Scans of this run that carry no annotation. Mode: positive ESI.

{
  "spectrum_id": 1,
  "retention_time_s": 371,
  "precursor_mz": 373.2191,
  "peaks": [[193.091, 7], [203.003, 42], [211.050, 9], [269.131, 14], [355.263, 8], [356.128, 5], [357.167, 100]]
}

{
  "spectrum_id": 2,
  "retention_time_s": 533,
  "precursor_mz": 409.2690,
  "peaks": [[127.860, 6], [185.009, 63], [201.064, 40], [202.997, 37], [205.088, 5], [213.213, 5], [229.026, 57], [231.836, 3], [247.136, 61], [271.049, 9], [289.141, 100], [313.243, 5], [349.321, 20], [352.067, 5], [373.238, 9], [381.278, 13], [391.332, 8], [393.891, 4]]
}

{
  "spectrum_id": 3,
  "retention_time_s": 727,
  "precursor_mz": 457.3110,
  "peaks": [[193.236, 4], [200.971, 3], [202.960, 15], [273.123, 20], [277.226, 55], [279.205, 30], [295.220, 17], [337.063, 3], [345.249, 33], [368.700, 4], [369.394, 16], [387.254, 100], [439.257, 63]]
}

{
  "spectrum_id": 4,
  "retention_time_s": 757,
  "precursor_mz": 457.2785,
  "peaks": [[203.002, 8], [277.164, 45], [295.211, 17], [345.169, 29], [369.209, 19], [387.193, 100], [439.301, 55]]
}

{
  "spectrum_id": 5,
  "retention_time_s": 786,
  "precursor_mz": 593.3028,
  "peaks": [[202.960, 46], [234.105, 15], [245.147, 5], [263.138, 5], [351.401, 14], [363.149, 5], [367.165, 26], [381.183, 14], [383.197, 90], [384.271, 6], [395.305, 10], [396.242, 100], [397.134, 27], [399.163, 8], [413.274, 27], [431.221, 27], [515.311, 7], [545.262, 80], [549.286, 8], [562.093, 5], [563.178, 38], [574.817, 7]]
}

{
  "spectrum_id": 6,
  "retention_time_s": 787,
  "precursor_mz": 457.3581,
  "peaks": [[203.054, 16], [273.030, 100], [273.967, 5], [277.199, 54], [279.296, 17], [295.275, 47], [337.184, 42], [339.349, 3], [349.145, 10], [355.263, 8], [367.190, 7], [369.207, 8], [371.438, 3], [379.192, 8], [387.163, 5], [391.051, 4], [396.930, 11], [421.188, 6], [439.363, 44]]
}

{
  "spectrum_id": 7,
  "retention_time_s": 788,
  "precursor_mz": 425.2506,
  "peaks": [[170.217, 5], [184.877, 61], [202.990, 24], [245.106, 5], [263.145, 100], [305.164, 28], [307.158, 7], [323.090, 6], [335.015, 5], [365.131, 12], [381.235, 23], [393.104, 3], [395.203, 3], [407.141, 12]]
}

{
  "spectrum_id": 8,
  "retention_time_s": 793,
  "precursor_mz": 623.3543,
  "peaks": [[202.990, 6], [234.024, 5], [235.055, 5], [411.273, 13], [413.220, 100], [429.400, 8], [443.345, 18], [461.277, 5], [592.104, 3], [598.773, 4]]
}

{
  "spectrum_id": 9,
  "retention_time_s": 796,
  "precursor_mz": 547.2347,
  "peaks": [[321.263, 10], [335.227, 8], [336.169, 4], [349.193, 5], [350.141, 100], [351.193, 9], [363.076, 3], [367.358, 3], [385.124, 10], [401.268, 37], [415.389, 6], [425.292, 3], [443.097, 6], [445.977, 4], [487.398, 5], [499.318, 48], [503.278, 8], [511.216, 3], [515.012, 6], [517.315, 7], [529.271, 13]]
}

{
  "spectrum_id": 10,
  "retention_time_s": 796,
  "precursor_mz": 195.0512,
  "peaks": [[121.017, 6], [133.008, 6], [134.993, 27], [136.991, 26], [138.864, 5], [149.039, 17], [159.005, 7], [176.987, 100]]
}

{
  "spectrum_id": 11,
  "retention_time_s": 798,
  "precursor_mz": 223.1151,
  "peaks": [[121.093, 4], [135.127, 11], [137.063, 3], [138.919, 9], [149.086, 6], [153.115, 7], [158.983, 9], [160.955, 3], [163.081, 13], [165.034, 5], [166.862, 6], [177.059, 57], [179.062, 10], [181.013, 60], [187.097, 4], [195.065, 55], [204.997, 100], [206.935, 44]]
}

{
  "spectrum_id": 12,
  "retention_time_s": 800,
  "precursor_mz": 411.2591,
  "peaks": [[132.857, 7], [160.997, 7], [189.113, 23], [212.802, 7], [249.180, 98], [250.114, 16], [255.306, 14], [259.221, 28], [263.271, 8], [305.154, 21], [309.286, 19], [328.167, 9], [329.239, 8], [337.390, 9], [351.236, 14], [352.437, 15], [355.172, 25], [367.175, 7], [369.301, 31], [381.110, 17], [393.179, 100], [402.286, 12]]
}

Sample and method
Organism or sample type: Echinacea purpurea
Acquired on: LTQ XL
This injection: material: cone extract
Title: Analysis of botanicals and botanical supplements by LC-MS/MS-based molecular networking: approaches for annotating plant metabolites and authentication
MassIVE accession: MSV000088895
